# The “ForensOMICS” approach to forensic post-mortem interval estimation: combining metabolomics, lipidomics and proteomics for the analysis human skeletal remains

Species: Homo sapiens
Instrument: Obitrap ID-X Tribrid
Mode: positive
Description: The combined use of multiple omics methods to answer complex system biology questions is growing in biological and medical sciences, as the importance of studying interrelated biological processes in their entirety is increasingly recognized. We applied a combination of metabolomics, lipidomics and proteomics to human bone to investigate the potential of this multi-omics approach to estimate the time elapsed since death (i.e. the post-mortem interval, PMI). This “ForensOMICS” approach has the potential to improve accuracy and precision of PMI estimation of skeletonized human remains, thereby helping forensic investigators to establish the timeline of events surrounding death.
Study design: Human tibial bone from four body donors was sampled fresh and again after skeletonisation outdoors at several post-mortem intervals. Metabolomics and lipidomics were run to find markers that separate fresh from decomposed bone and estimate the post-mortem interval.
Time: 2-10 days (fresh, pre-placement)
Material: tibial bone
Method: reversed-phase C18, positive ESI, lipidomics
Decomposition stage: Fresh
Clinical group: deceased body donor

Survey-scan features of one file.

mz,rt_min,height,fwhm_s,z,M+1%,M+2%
554.4620,0.25,6.3e5,5,-,-,-
1080.7957,0.25,4.4e5,3,-,-,-
771.0501,0.25,4.3e5,2,-,-,-
1124.8216,0.25,4.1e5,10,-,-,-
598.4881,0.25,3.7e5,5,1,31,-
717.5204,0.25,3.6e5,5,-,-,-
923.6366,0.25,3.1e5,4,-,-,-
761.5457,0.25,3.0e5,5,-,-,-
946.1517,0.25,2.9e5,3,-,-,-
1052.7643,0.25,2.6e5,3,-,-,-
686.5402,0.25,2.5e5,3,1,39,-
616.9588,0.25,2.5e5,8,-,-,-
877.6635,0.25,2.4e5,4,-,-,-
452.3947,0.32,1.4e6,5,1,26,-
510.4360,0.32,1.4e6,5,1,32,-
496.4207,0.32,1.3e6,5,1,31,-
378.3582,0.32,1.2e6,5,-,-,-
790.5876,0.32,1.2e6,17,-,-,-
836.0858,0.32,1.1e6,5,-,-,-
540.4466,0.32,1.0e6,9,-,-,-
554.4621,0.32,8.7e5,4,1,25,-
628.4986,0.32,8.2e5,5,1,36,-
601.4706,0.32,7.3e5,5,1,36,-
843.5822,0.32,7.2e5,3,1,36,-
756.5333,0.32,7.0e5,5,-,-,-
645.4971,0.32,6.0e5,10,1,33,-
747.5659,0.32,5.9e5,9,-,-,-
598.4881,0.32,5.5e5,4,-,-,-
480.3894,0.32,5.0e5,4,-,-,-
761.5463,0.32,4.9e5,5,-,-,-
673.4939,0.32,4.6e5,5,-,-,-
636.7797,0.32,4.4e5,5,-,-,-
524.4154,0.32,4.2e5,3,-,-,-
876.6599,0.32,4.1e5,9,1,53,-
682.9982,0.32,3.9e5,5,-,-,-
541.4150,0.32,3.7e5,4,-,-,-
739.5355,0.32,3.7e5,6,2,61,-
436.3996,0.32,3.7e5,5,-,-,-
480.4257,0.32,3.5e5,5,-,-,-
524.4519,0.32,3.3e5,4,-,-,-
788.6084,0.32,3.3e5,5,1,48,-
880.6133,0.32,3.1e5,10,-,-,-
568.4776,0.32,3.1e5,3,-,-,-
702.4993,0.32,3.1e5,9,-,-,-
686.5402,0.32,3.1e5,9,-,-,-
815.0766,0.32,3.0e5,5,-,-,-
598.4519,0.32,3.0e5,5,-,-,-
993.7472,0.32,2.9e5,10,-,-,-
483.8782,0.32,2.7e5,5,-,-,-
476.3065,0.32,2.7e5,5,-,-,-
583.4093,0.32,2.7e5,5,-,-,-
945.6505,0.32,2.7e5,4,2,105,-
372.2596,0.32,2.6e5,5,-,-,-
673.5282,0.32,2.5e5,5,-,-,-
730.5668,0.32,2.5e5,6,-,-,-
568.4411,0.32,2.4e5,5,-,-,-
888.1101,0.32,2.4e5,5,-,-,-
651.9850,0.32,2.4e5,8,-,-,-
584.4725,0.33,8.1e5,10,1,42,-
792.5617,0.33,7.1e5,5,-,-,-
1168.8475,0.33,4.2e5,5,-,-,-
629.4675,0.33,4.1e5,5,2,57,-
1124.8218,0.33,4.1e5,5,-,-,-
717.5205,0.33,3.9e5,5,2,77,-
949.7205,0.33,2.8e5,5,-,-,-
1036.7694,0.42,5.3e5,9,-,-,-
902.1254,0.42,5.0e5,4,-,-,-
858.6007,0.42,4.4e5,9,-,-,-
593.0878,0.42,4.2e5,2,-,-,-
636.4459,0.42,4.0e5,3,-,-,-
887.6074,0.42,3.1e5,3,-,-,-
554.3921,0.42,3.1e5,3,-,-,-
713.0089,0.42,2.9e5,9,-,-,-
910.1229,0.42,2.7e5,4,-,-,-
637.1141,0.42,2.7e5,9,-,-,-
771.0505,0.64,4.1e5,4,-,-,-
695.5099,0.64,2.6e5,3,-,-,-
770.5487,0.74,9.3e5,6,-,-,-
799.5561,0.74,8.6e5,9,2,85,-
857.5972,0.74,7.3e5,9,2,100,-
904.6907,0.74,5.6e5,5,-,-,-
554.4619,0.74,5.2e5,8,-,-,-
948.7172,0.74,5.2e5,8,-,-,-
672.5250,0.74,5.0e5,9,-,-,-
879.6100,0.74,4.6e5,16,2,137,-
878.6393,0.74,4.6e5,8,-,-,-
1036.7694,0.74,4.6e5,8,1,65,-
636.7795,0.74,3.8e5,5,-,-,-
716.5511,0.74,3.7e5,10,1,46,-
658.4741,0.74,3.7e5,10,-,-,-
816.6391,0.74,3.6e5,5,1,50,-
923.6362,0.74,3.6e5,4,2,109,-
480.3894,0.74,3.5e5,6,1,32,-
832.6340,0.74,3.5e5,5,-,-,-
1168.8475,0.74,3.4e5,13,-,-,-
598.4881,0.74,3.3e5,9,-,-,-
760.5401,0.74,3.3e5,5,1,73,-
1096.7904,0.74,3.2e5,8,-,-,-
620.4365,0.74,3.0e5,13,1,34,101
733.5499,0.74,2.8e5,6,-,-,-
524.4154,0.74,2.7e5,9,1,30,-
945.6496,0.74,2.5e5,5,1,80,-
690.9956,0.74,2.5e5,5,-,-,-
739.5354,0.74,2.5e5,4,-,-,-
1184.8424,0.74,2.5e5,4,-,-,-
813.5716,0.75,1.3e6,15,2,87,-
688.5196,0.75,1.2e6,16,1,41,-
422.3842,0.75,1.0e6,10,-,-,-
756.0318,0.75,1.0e6,10,-,-,-
659.5127,0.75,9.8e5,9,-,-,-
378.3582,0.75,9.2e5,6,1,33,-
466.4101,0.75,9.0e5,10,-,-,-
835.5840,0.75,8.7e5,5,-,-,-
834.6132,0.75,8.1e5,5,-,-,-
776.5715,0.75,6.5e5,6,1,32,-
821.5688,0.75,5.6e5,9,-,-,-
844.0830,0.75,4.9e5,4,-,-,-
992.7435,0.75,4.6e5,9,1,63,20
860.6648,0.75,4.5e5,9,1,42,-
673.4937,0.75,4.2e5,8,1,40,-
727.0243,0.75,4.2e5,5,-,-,-
1080.7958,0.75,4.2e5,9,-,-,-
865.5943,0.75,4.1e5,5,2,83,-
901.6236,0.75,4.0e5,9,2,113,-
791.5920,0.75,3.8e5,8,-,-,-
638.9722,0.75,3.7e5,8,-,-,-
1124.8216,0.75,3.7e5,4,-,-,-
876.6598,0.75,3.5e5,9,-,-,-
778.5462,0.75,3.4e5,29,2,88,-
717.5199,0.75,3.3e5,4,-,-,-
651.1204,0.75,3.3e5,7,-,-,-
815.0762,0.75,3.2e5,5,-,-,-
519.3766,0.75,3.0e5,37,-,-,-
1008.7382,0.75,3.0e5,4,1,50,-
642.5139,0.75,2.9e5,4,1,29,-
541.4499,0.75,2.9e5,8,-,-,-
920.6856,0.75,2.9e5,9,-,-,-
554.4253,0.75,2.8e5,10,1,23,-
793.0631,0.75,2.8e5,4,-,-,-
572.4625,0.75,2.7e5,5,-,-,-
1140.8165,0.75,2.5e5,4,-,-,-
864.6228,0.75,2.4e5,4,-,-,-
585.4408,0.77,3.6e5,12,-,-,-
837.0891,0.77,2.5e5,4,-,-,-
409.3719,0.77,2.4e5,6,-,-,-
436.3997,0.81,2.5e5,3,-,-,-
534.3868,0.97,3.2e5,7,-,-,-
436.3632,1.00,3.9e5,5,-,-,-
822.5716,1.00,3.1e5,3,-,-,-
598.0850,1.00,2.8e5,4,-,-,-
779.0476,1.00,2.7e5,5,-,-,-
466.4103,1.18,7.5e5,5,-,-,-
510.4361,1.18,7.4e5,5,-,-,-
880.1122,1.18,5.1e5,10,-,-,-
878.6398,1.18,4.3e5,3,-,-,-
680.4775,1.18,3.8e5,2,-,-,-
1052.7647,1.18,3.2e5,5,-,-,-
1008.7403,1.18,3.2e5,3,-,-,-
607.7633,1.18,2.9e5,5,-,-,-
646.9702,1.18,2.7e5,2,-,-,-
627.4357,1.18,2.5e5,5,-,-,-
922.6667,1.18,2.4e5,3,-,-,-
480.4259,1.18,2.4e5,14,-,-,-
577.7434,1.23,5.9e5,5,-,-,-
684.5610,1.23,2.5e5,2,-,-,-
612.4263,1.23,2.4e5,8,-,-,-
698.2388,1.28,3.3e5,3,-,-,-
680.4273,1.28,2.8e5,3,-,-,-
597.7505,1.32,2.7e5,8,-,-,-
708.4443,1.32,2.6e5,6,-,-,-
649.6092,1.32,2.5e5,2,-,-,-
695.4378,1.33,2.5e5,4,-,-,-
670.7570,1.36,2.5e5,5,-,-,-
625.7281,1.50,4.9e5,5,-,-,-
876.6596,1.50,4.0e5,8,-,-,-
1077.5592,1.50,2.9e5,5,-,-,-
626.3962,1.51,4.6e5,6,-,-,-
597.0456,1.51,4.5e5,6,-,-,-
902.1247,1.51,3.5e5,9,-,-,-
655.4135,1.51,3.5e5,5,-,-,-
669.7549,1.51,2.7e5,5,-,-,-
567.0262,1.52,1.2e6,7,-,-,-
596.3774,1.52,1.1e6,5,-,-,-
611.3863,1.52,8.7e5,6,-,-,-
640.4035,1.52,7.8e5,4,3,80,-
798.4999,1.52,7.2e5,5,-,-,-
553.0198,1.52,5.6e5,5,-,-,-
990.4915,1.52,4.2e5,5,-,-,-
820.5974,1.52,4.1e5,6,-,-,-
929.5743,1.52,3.4e5,5,-,-,-
879.6093,1.52,3.2e5,8,-,-,-
1009.4967,1.52,3.2e5,3,-,-,-
576.4111,1.52,3.1e5,4,-,-,-
399.3081,1.52,2.6e5,3,-,-,-
1004.0042,1.52,2.4e5,5,-,-,-
552.3511,1.53,1.3e6,6,3,90,-
538.0104,1.53,9.0e5,7,-,-,-
567.6951,1.54,6.0e5,5,-,-,-
868.4349,1.54,3.1e5,7,-,-,-
1011.4958,1.54,2.7e5,5,-,-,-
